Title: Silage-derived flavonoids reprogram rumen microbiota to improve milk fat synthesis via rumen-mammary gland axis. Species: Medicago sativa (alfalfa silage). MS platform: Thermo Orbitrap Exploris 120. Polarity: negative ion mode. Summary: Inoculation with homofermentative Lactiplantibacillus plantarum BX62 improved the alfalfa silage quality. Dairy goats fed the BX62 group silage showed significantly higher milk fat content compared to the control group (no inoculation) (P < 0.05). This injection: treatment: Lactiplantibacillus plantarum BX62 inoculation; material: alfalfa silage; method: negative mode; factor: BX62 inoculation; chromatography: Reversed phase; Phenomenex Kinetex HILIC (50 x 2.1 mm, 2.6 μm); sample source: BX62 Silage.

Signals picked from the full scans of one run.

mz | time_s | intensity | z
321.1695 | 233 | 7.9e6 | 1
353.1951 | 233 | 4.4e6 | 2
251.1642 | 233 | 3.7e6 | 1
506.7443 | 233 | 3.3e6 | -
327.2492 | 233 | 1.5e6 | -
375.0710 | 233 | 1.5e6 | 2
499.3043 | 233 | 1.5e6 | -
637.4291 | 233 | 1.5e6 | -
74.4923 | 233 | 1.2e6 | -
751.3878 | 233 | 4.2e6 | -
327.2360 | 233 | 3.6e6 | -
677.4216 | 233 | 2.6e6 | 1
477.0812 | 233 | 1.9e6 | -
491.1179 | 233 | 1.6e6 | -
517.0968 | 233 | 1.6e6 | -
173.0420 | 233 | 1.1e6 | -
439.2303 | 233 | 1.1e6 | -
417.2112 | 233 | 1.0e6 | -
487.1985 | 233 | 9.6e5 | -
711.3930 | 233 | 2.9e6 | 1
217.0414 | 233 | 2.7e6 | -
311.0543 | 233 | 1.5e6 | -
1013.4932 | 233 | 1.4e6 | 1
603.2932 | 233 | 1.0e6 | -
385.1746 | 233 | 1.0e6 | -
506.2428 | 234 | 6.0e6 | -
895.3928 | 234 | 5.9e6 | -
484.2477 | 234 | 4.0e6 | 2
823.4088 | 234 | 2.8e6 | 1
444.2596 | 234 | 2.6e6 | -
414.2310 | 234 | 2.0e6 | -
326.1954 | 234 | 1.6e6 | -
297.1693 | 234 | 1.4e6 | -
911.4634 | 234 | 1.4e6 | 1
411.2006 | 234 | 1.1e6 | -
432.0742 | 234 | 1.0e6 | -
809.4299 | 234 | 6.0e6 | 1
329.1050 | 234 | 5.6e6 | 1
211.1330 | 234 | 4.9e6 | -
1043.5024 | 234 | 4.3e6 | -
